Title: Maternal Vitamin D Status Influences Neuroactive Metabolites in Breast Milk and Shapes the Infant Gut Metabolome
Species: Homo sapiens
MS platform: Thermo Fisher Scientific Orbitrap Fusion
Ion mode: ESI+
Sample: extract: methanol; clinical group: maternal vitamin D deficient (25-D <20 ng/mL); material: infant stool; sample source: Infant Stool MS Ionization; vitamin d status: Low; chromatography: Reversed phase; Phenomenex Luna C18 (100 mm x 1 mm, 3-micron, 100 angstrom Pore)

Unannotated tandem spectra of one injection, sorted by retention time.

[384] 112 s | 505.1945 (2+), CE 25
[
    366.1394 23
    359.9325 12
    336.1404 100
    324.9859 18
    300.1192 23
    270.1127 21
    204.0867 83
    202.0777 33
    186.0761 16
    173.5453 24
    168.0652 20
    164.0918 45
    145.0497 24
    138.0550 31
    134.0444 15
    133.0608 28
    127.0388 16
    126.0549 13
]

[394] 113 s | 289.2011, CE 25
[
    279.0386 3
    237.0278 3
    219.0173 3
    202.0777 5
    200.0442 100
    191.0388 23
    184.0458 3
    182.0341 4
    177.0070 3
    171.0137 5
    170.0335 10
    164.0341 5
    161.0282 7
    158.9970 4
    155.0283 11
    149.0280 3
    97.0284 4
    73.0284 5
]

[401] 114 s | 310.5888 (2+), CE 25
[
    292.1029 19
    279.0386 6
    221.5651 9
    221.0591 22
    220.5575 100
    211.5522 21
    204.0866 19
    202.0777 8
    181.5417 16
    173.5447 6
    172.5362 12
    170.0336 27
    169.5415 16
    161.5443 7
    160.5364 17
    138.0549 9
    126.0551 16
    102.0550 7
]

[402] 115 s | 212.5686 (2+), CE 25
[
    304.0880 38
    264.0625 31
    263.0612 100
    221.0506 55
    203.0405 31
    202.0777 81
    195.1378 48
    192.5570 28
    192.0554 81
    184.0452 58
    150.9387 33
    150.9323 43
    143.0188 44
    126.0551 32
    107.0855 27
    103.0389 31
    102.0550 39
    83.6980 27
]

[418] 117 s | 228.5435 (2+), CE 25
[
    344.1876 31
    295.0114 38
    270.7874 28
    253.0005 96
    234.9898 38
    204.0873 31
    202.0777 75
    182.0926 76
    174.9693 34
    173.9848 34
    173.5441 57
    156.0766 87
    126.0549 100
    122.4859 29
    110.0712 100
    102.0550 44
    85.0284 28
    84.0446 37
]

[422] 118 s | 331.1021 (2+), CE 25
[
    307.2127 5
    241.5724 20
    241.0708 100
    239.1129 6
    232.0654 14
    204.0866 7
    202.0777 7
    200.0231 12
    193.0495 23
    190.5469 15
    184.0441 6
    181.0496 17
    172.0442 6
    171.0139 11
    139.5311 5
    130.5257 7
    126.0549 12
    98.9841 14
]

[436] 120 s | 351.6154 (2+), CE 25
[
    351.6154 5
    333.1655 11
    241.5723 11
    241.0708 100
    232.5669 3
    232.0656 16
    204.0867 5
    202.0777 4
    200.0229 7
    193.0496 18
    190.5468 15
    184.0443 5
    181.0496 16
    172.0442 5
    151.5309 3
    142.0337 3
    139.5309 4
    130.5259 5
]

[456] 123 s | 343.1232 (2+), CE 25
[
    273.0979 16
    233.5831 29
    233.0820 100
    225.0720 29
    214.9954 17
    204.0870 44
    202.0777 47
    186.0761 16
    184.0453 48
    173.5485 31
    173.5412 22
    163.0755 24
    163.0598 32
    145.0494 38
    127.0390 22
    126.0548 33
    97.0284 20
    85.0283 33
]

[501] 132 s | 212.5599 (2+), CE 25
[
    351.1129 31
    263.0611 32
    236.8009 32
    235.7727 30
    234.1484 33
    220.7742 33
    202.0777 100
    191.4405 32
    183.0413 31
    173.5486 34
    162.0360 33
    134.6335 30
    126.0549 41
    122.5275 32
    102.0550 53
    85.0283 40
    84.0444 33
    66.3882 30
]

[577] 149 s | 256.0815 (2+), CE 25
[
    256.0818 27
    247.5630 16
    229.1059 9
    228.1020 94
    210.0911 44
    202.0777 20
    197.0442 24
    196.0604 22
    182.0963 87
    179.0337 25
    178.0498 10
    167.0337 30
    166.0499 12
    165.0700 13
    151.0387 19
    150.0546 16
    126.0550 9
    121.0283 100
]

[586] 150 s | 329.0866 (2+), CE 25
[
    366.0716 24
    348.0609 21
    329.0874 71
    320.5839 20
    320.0818 77
    311.5782 18
    311.0763 43
    302.0714 28
    292.1029 76
    274.0922 37
    270.0287 16
    246.0284 28
    218.0336 27
    202.0392 29
    200.0230 38
    174.9923 19
    126.0548 23
    98.9841 100
]

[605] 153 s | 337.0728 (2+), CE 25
[
    346.0228 28
    310.1151 17
    292.1032 81
    290.0683 12
    276.0170 40
    274.0926 100
    258.0065 13
    232.0817 15
    215.9954 63
    202.0777 38
    197.0452 18
    196.0601 12
    174.0058 22
    173.5464 14
    172.0603 17
    167.0339 17
    150.9338 13
    150.9271 14
]
